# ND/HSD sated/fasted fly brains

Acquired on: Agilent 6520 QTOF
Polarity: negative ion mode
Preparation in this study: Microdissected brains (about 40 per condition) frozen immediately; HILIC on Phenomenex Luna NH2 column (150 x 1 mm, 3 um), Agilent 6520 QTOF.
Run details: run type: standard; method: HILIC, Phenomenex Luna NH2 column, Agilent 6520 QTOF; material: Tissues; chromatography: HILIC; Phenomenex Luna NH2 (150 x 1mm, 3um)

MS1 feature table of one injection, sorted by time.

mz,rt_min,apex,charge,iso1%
475.844,0.19,8.9e2,-,-
199.170,0.22,8.0e2,-,-
312.907,0.25,1.1e3,-,-
196.905,0.27,7.3e2,-,-
176.932,0.30,7.2e2,-,-
475.839,0.35,8.4e2,-,-
435.087,0.39,5.6e2,-,-
235.184,0.40,9.7e2,-,-
176.981,0.40,7.1e2,-,-
274.882,0.40,5.8e2,-,-
1042.045,0.42,6.4e2,-,-
253.023,0.44,7.6e2,-,-
196.902,0.44,7.0e2,-,-
212.076,0.44,6.2e2,-,-
137.937,0.44,5.8e2,-,-
195.034,0.45,6.4e2,-,-
196.905,0.45,5.6e2,-,-
370.867,0.47,5.8e2,-,-
412.820,0.49,7.7e2,-,-
727.990,0.49,6.5e2,-,-
227.200,0.49,6.5e2,-,-
476.842,0.50,6.0e2,-,-
390.814,0.50,5.6e2,-,-
352.857,0.52,9.7e2,-,-
456.830,0.54,9.8e2,-,-
417.076,0.57,7.5e2,-,-
186.975,0.59,6.7e2,-,-
435.085,0.62,1.2e3,-,-
335.901,0.64,1.4e3,-,-
958.973,0.64,9.8e2,-,-
352.852,0.64,7.3e2,-,-
984.001,0.65,1.3e3,-,-
150.939,0.69,7.7e2,-,-
177.041,0.69,7.4e2,-,-
114.926,0.69,7.3e2,-,-
1042.036,0.69,5.5e2,-,-
358.878,0.70,8.4e2,-,-
254.906,0.70,7.2e2,-,-
293.888,0.70,6.1e2,-,-
212.915,0.72,6.2e2,-,-
235.183,0.74,5.7e2,-,-
380.904,0.75,5.9e2,-,-
138.941,0.75,5.7e2,-,-
274.880,0.80,7.8e2,-,-
265.146,0.80,5.4e2,-,-
193.054,0.84,1.1e3,-,-
807.993,0.84,6.2e2,-,-
270.878,0.89,1.2e3,-,-
260.916,0.89,5.5e2,-,-
234.924,0.90,1.4e3,-,-
171.139,0.90,1.3e3,-,-
397.864,0.90,8.9e2,-,-
475.844,0.90,8.3e2,-,-
212.072,0.90,7.5e2,-,-
261.058,0.90,6.0e2,-,-
398.859,0.90,5.5e2,-,-
270.882,0.92,1.3e3,-,-
120.038,0.92,9.5e2,-,-
356.996,0.92,6.1e2,-,-
209.932,0.92,5.4e2,-,-
285.047,0.94,1.2e3,-,-
186.973,0.94,1.0e3,-,-
233.046,0.95,1.1e3,-,-
293.890,0.95,6.0e2,-,-
1042.044,0.97,8.0e2,-,-
473.844,0.97,7.3e2,-,-
398.863,0.97,7.1e2,-,-
227.202,0.97,6.5e2,-,-
395.868,0.99,8.3e2,-,-
129.092,0.99,6.7e2,-,-
312.905,1.00,1.0e3,-,-
958.972,1.00,8.6e2,-,-
205.160,1.00,6.6e2,-,-
253.020,1.02,8.4e2,-,-
417.069,1.04,7.8e2,-,-
265.144,1.04,7.5e2,-,-
440.869,1.05,6.4e2,-,-
1042.034,1.07,6.2e2,-,-
293.890,1.09,6.6e2,-,-
265.148,1.10,9.6e2,-,-
150.937,1.10,8.0e2,-,-
358.877,1.12,7.4e2,-,-
256.236,1.12,5.6e2,-,-
338.896,1.14,9.4e2,-,-
254.906,1.14,7.9e2,-,-
364.888,1.14,7.3e2,-,-
212.917,1.14,6.4e2,-,-
177.040,1.15,9.7e2,-,-
272.882,1.15,6.3e2,-,-
318.888,1.15,6.2e2,-,-
214.913,1.17,9.5e2,-,-
137.935,1.17,5.8e2,-,-
352.859,1.19,8.0e2,-,-
727.993,1.19,6.5e2,-,-
122.968,1.20,6.1e2,-,-
386.818,1.20,5.6e2,-,-
270.880,1.25,1.4e3,-,-
261.055,1.25,6.4e2,-,-
98.952,1.27,1.1e3,-,-
186.973,1.27,8.6e2,-,-
212.913,1.27,7.4e2,-,-
135.971,1.29,7.5e2,-,-
152.931,1.29,7.4e2,-,-
209.068,1.29,6.7e2,-,-
356.992,1.29,6.6e2,-,-
330.917,1.29,5.6e2,-,-
137.937,1.29,5.4e2,-,-
152.934,1.30,8.4e2,-,-
176.929,1.30,8.4e2,-,-
176.982,1.32,9.9e2,-,-
134.972,1.32,9.7e2,-,-
120.038,1.32,9.0e2,-,-
257.923,1.32,8.1e2,-,-
287.912,1.32,6.4e2,-,-
150.934,1.34,1.2e3,-,-
235.180,1.34,9.5e2,-,-
227.200,1.34,8.2e2,-,-
352.858,1.34,7.8e2,-,-
534.808,1.34,7.4e2,-,-
114.926,1.34,7.2e2,-,-
417.074,1.34,5.9e2,-,-
272.879,1.34,5.8e2,-,-
335.900,1.35,1.2e3,-,-
214.909,1.35,7.9e2,-,-
212.073,1.35,6.5e2,-,-
338.895,1.37,1.2e3,-,-
193.053,1.37,1.2e3,-,-
261.060,1.39,7.7e2,-,-
1042.042,1.39,5.7e2,-,-
235.183,1.40,7.0e2,-,-
330.912,1.42,5.9e2,-,-
259.921,1.44,5.8e2,-,-
312.908,1.49,8.6e2,-,-
397.864,1.52,6.0e2,-,-
234.923,1.54,9.7e2,-,-
247.051,1.55,1.4e3,-,-
199.170,1.55,7.7e2,-,-
287.912,1.55,5.5e2,-,-
256.237,1.57,6.9e2,-,-
254.902,1.57,5.5e2,-,-
233.922,1.60,7.7e2,-,-
352.855,1.60,7.0e2,-,-
915.598,1.62,6.4e2,-,-
283.267,1.64,1.2e3,-,-
358.878,1.64,8.9e2,-,-
595.540,1.64,7.3e2,-,-
983.992,1.65,1.0e3,-,-
563.552,1.65,7.2e2,-,-
623.577,1.67,1.2e3,1,50
372.303,1.69,1.0e3,-,-
585.342,1.70,1.2e3,1,43
235.180,1.70,1.1e3,-,-
158.127,1.70,7.3e2,-,-
997.012,1.72,1.4e3,-,-
205.159,1.72,1.3e3,-,-
219.174,1.72,5.6e2,-,-
308.295,1.74,1.2e3,1,30
171.140,1.74,1.1e3,-,-
368.321,1.74,8.6e2,-,-
412.342,1.74,7.7e2,-,-
334.309,1.74,5.5e2,-,-
398.328,1.75,6.8e2,-,-
352.322,1.75,6.1e2,-,-
350.309,1.77,1.1e3,-,-
227.202,1.77,7.3e2,-,-
254.094,1.79,8.2e2,-,-
285.046,1.80,9.2e2,-,-
214.913,1.80,7.5e2,-,-
350.109,1.82,5.5e2,-,-
325.019,1.84,1.4e3,-,-
165.020,1.84,1.1e3,-,-
275.107,1.84,7.5e2,-,-
370.868,1.84,7.0e2,-,-
209.064,1.84,5.8e2,-,-
364.889,1.85,1.1e3,-,-
177.041,1.85,9.5e2,-,-
261.058,1.85,8.7e2,-,-
212.909,1.85,5.8e2,-,-
256.234,1.85,5.7e2,-,-
121.030,1.87,1.3e3,-,-
253.025,1.87,9.9e2,-,-
621.319,1.87,8.6e2,-,-
268.898,1.87,6.4e2,-,-
227.198,1.87,5.6e2,-,-
327.015,1.89,9.0e2,-,-
188.938,1.89,6.9e2,-,-
204.914,1.89,6.1e2,-,-
137.936,1.89,5.5e2,-,-
134.971,1.90,8.6e2,-,-
176.930,1.90,8.4e2,-,-
138.939,1.92,1.0e3,-,-
352.859,1.92,9.4e2,-,-
214.916,1.92,8.8e2,-,-
122.967,1.94,1.1e3,-,-
134.974,1.94,8.9e2,-,-
287.908,1.94,6.5e2,-,-
366.886,1.95,7.7e2,-,-
174.059,1.95,5.9e2,-,-
270.884,1.99,1.0e3,-,-
177.038,1.99,7.2e2,-,-
623.569,1.99,7.1e2,-,-
571.496,2.00,1.0e3,-,-
601.526,2.00,7.4e2,-,-
624.574,2.00,5.4e2,-,-
428.358,2.04,8.4e2,-,-
253.031,2.04,7.8e2,-,-
134.971,2.04,7.6e2,-,-
336.900,2.04,7.1e2,-,-
281.126,2.04,6.1e2,-,-
585.344,2.05,1.1e3,-,-
246.937,2.05,8.1e2,-,-
176.982,2.09,8.2e2,-,-
94.980,2.09,6.4e2,-,-
177.042,2.09,5.7e2,-,-
623.572,2.10,1.1e3,-,-
600.531,2.10,1.1e3,-,-
627.558,2.10,1.0e3,-,-
270.881,2.10,7.6e2,-,-
404.306,2.12,1.5e3,-,-
428.351,2.14,9.5e2,-,-
403.313,2.14,8.2e2,-,-
269.034,2.14,7.4e2,-,-
193.042,2.15,1.0e3,-,-
535.520,2.17,1.0e3,-,-
405.310,2.17,5.9e2,-,-
563.550,2.19,1.1e3,1,46
311.080,2.19,7.5e2,-,-
348.328,2.19,6.7e2,-,-
158.126,2.19,6.2e2,-,-
281.124,2.22,8.9e2,-,-
309.298,2.22,8.4e2,-,-
253.036,2.22,7.8e2,-,-
234.919,2.22,6.7e2,-,-
388.815,2.22,6.5e2,-,-
403.320,2.24,7.8e2,-,-
591.584,2.24,6.8e2,-,-
219.175,2.24,6.0e2,-,-
386.817,2.24,5.5e2,-,-
254.093,2.25,1.3e3,-,-
176.983,2.25,7.7e2,-,-
350.306,2.27,1.2e3,-,-
129.092,2.27,6.5e2,-,-
223.026,2.27,6.4e2,-,-
334.311,2.29,1.3e3,-,-
150.986,2.29,1.1e3,-,-
364.359,2.29,8.3e2,-,-
352.322,2.29,8.1e2,-,-
223.029,2.29,6.1e2,-,-
193.039,2.30,1.1e3,-,-
357.338,2.30,1.1e3,-,-
121.033,2.32,7.8e2,-,-
174.951,2.34,1.1e3,-,-
199.169,2.35,8.8e2,-,-
1030.022,2.39,6.4e2,-,-
192.903,2.42,1.1e3,-,-
270.880,2.44,1.5e3,-,-
138.940,2.44,1.3e3,-,-
253.025,2.44,1.1e3,-,-
135.048,2.44,1.0e3,-,-
227.199,2.44,7.9e2,-,-
1016.981,2.44,7.6e2,-,-
706.998,2.44,7.3e2,-,-
281.249,2.44,5.7e2,-,-
1034.986,2.44,5.5e2,-,-
247.050,2.45,1.4e3,-,-
176.929,2.45,1.3e3,-,-
404.306,2.45,1.3e3,-,-
137.936,2.45,1.1e3,-,-
230.916,2.45,7.0e2,-,-
176.979,2.45,6.5e2,-,-
368.322,2.45,6.4e2,-,-
198.957,2.45,6.1e2,-,-
314.874,2.47,1.3e3,-,-
285.048,2.47,1.3e3,-,-
211.044,2.47,9.2e2,-,-
412.825,2.47,7.0e2,-,-
511.248,2.47,5.5e2,-,-
233.046,2.49,1.0e3,-,-
211.049,2.49,8.8e2,-,-
227.109,2.50,1.1e3,-,-
374.845,2.50,1.1e3,-,-
392.847,2.50,1.0e3,-,-
274.880,2.50,1.0e3,-,-
968.990,2.50,8.8e2,-,-
332.880,2.50,7.2e2,-,-
350.311,2.50,7.1e2,-,-
246.940,2.50,6.9e2,-,-
452.815,2.52,1.2e3,-,-
120.038,2.52,1.0e3,-,-
855.982,2.52,7.8e2,-,-
199.173,2.52,7.8e2,-,-
269.036,2.52,6.6e2,-,-
188.972,2.52,6.3e2,-,-
353.854,2.52,5.7e2,-,-
417.078,2.52,5.5e2,-,-
375.137,2.52,5.4e2,-,-
316.879,2.54,6.8e2,-,-
611.117,2.54,6.3e2,-,-
337.896,2.55,8.3e2,-,-
338.896,2.55,6.4e2,-,-
1010.035,2.55,5.8e2,-,-
227.202,2.55,5.7e2,-,-
261.061,2.57,1.1e3,-,-
940.002,2.57,1.0e3,-,-
121.032,2.57,8.7e2,-,-
357.122,2.57,8.3e2,-,-
312.986,2.57,8.2e2,-,-
236.175,2.57,8.1e2,-,-
302.268,2.57,7.2e2,-,-
706.989,2.57,7.0e2,-,-
256.092,2.57,7.0e2,-,-
241.072,2.57,6.2e2,-,-
388.822,2.57,6.1e2,-,-
397.110,2.57,6.1e2,-,-
161.028,2.59,1.4e3,-,-
358.878,2.59,1.4e3,-,-
234.921,2.59,1.1e3,-,-
969.000,2.59,1.0e3,-,-
1031.979,2.59,1.0e3,-,-
115.076,2.59,9.7e2,-,-
271.155,2.59,8.6e2,-,-
827.988,2.59,6.6e2,-,-
413.109,2.59,6.4e2,-,-
256.237,2.59,6.3e2,-,-
866.004,2.60,7.2e2,-,-
257.924,2.60,6.3e2,-,-
134.973,2.62,7.6e2,-,-
283.084,2.64,1.3e3,-,-
393.098,2.64,1.3e3,-,-
362.290,2.64,1.2e3,-,-
319.149,2.64,6.3e2,-,-
1042.042,2.65,8.2e2,-,-
185.154,2.65,5.7e2,-,-
141.015,2.70,7.8e2,-,-
292.887,2.74,5.8e2,-,-
409.092,2.74,5.5e2,-,-
286.909,2.75,6.3e2,-,-
285.044,2.75,5.7e2,-,-
173.955,2.79,1.4e3,-,-
264.162,2.80,7.2e2,-,-
227.202,2.82,6.8e2,-,-
121.029,2.84,8.0e2,-,-
256.089,2.87,6.3e2,-,-
197.060,2.90,1.1e3,-,-
193.057,2.92,7.4e2,-,-
247.053,2.94,9.5e2,-,-
285.046,2.94,6.1e2,-,-
336.894,2.95,9.7e2,-,-
234.924,2.95,6.0e2,-,-
138.940,2.97,5.4e2,-,-
376.132,2.99,8.3e2,-,-
413.102,3.00,7.4e2,-,-
288.906,3.04,5.6e2,-,-
208.074,3.05,1.1e3,-,-
176.981,3.05,1.0e3,-,-
254.901,3.05,6.0e2,-,-
121.029,3.05,6.0e2,-,-
270.880,3.07,1.2e3,-,-
212.914,3.09,6.7e2,-,-
186.977,3.12,5.9e2,-,-
177.042,3.15,5.4e2,-,-
336.899,3.17,1.0e3,-,-
227.200,3.20,6.2e2,-,-
235.184,3.22,6.1e2,-,-
807.988,3.27,6.1e2,-,-
176.047,3.29,9.9e2,-,-
254.906,3.29,7.1e2,-,-
156.946,3.30,1.1e3,-,-
706.995,3.30,6.2e2,-,-
212.912,3.34,7.0e2,-,-
435.086,3.34,6.0e2,-,-
253.020,3.34,5.4e2,-,-
212.075,3.35,8.1e2,-,-
285.045,3.35,8.0e2,-,-
261.057,3.37,7.0e2,-,-
115.078,3.37,5.8e2,-,-
135.970,3.37,5.6e2,-,-
208.070,3.39,1.1e3,-,-
177.042,3.40,6.4e2,-,-
121.030,3.40,6.3e2,-,-
352.855,3.40,5.9e2,-,-
176.983,3.42,1.2e3,-,-
254.957,3.42,6.9e2,-,-
358.877,3.42,6.5e2,-,-
174.954,3.44,1.4e3,-,-
235.180,3.44,7.1e2,-,-
205.157,3.44,6.4e2,-,-
313.043,3.45,1.1e3,-,-
129.091,3.45,6.7e2,-,-
208.072,3.47,1.3e3,-,-
254.901,3.47,7.5e2,-,-
255.086,3.47,6.0e2,-,-
233.923,3.52,7.3e2,-,-
310.900,3.52,5.8e2,-,-
177.038,3.55,6.1e2,-,-
285.048,3.60,7.4e2,-,-
354.850,3.60,6.2e2,-,-
292.890,3.62,1.0e3,-,-
176.927,3.62,6.8e2,-,-
265.148,3.64,6.7e2,-,-
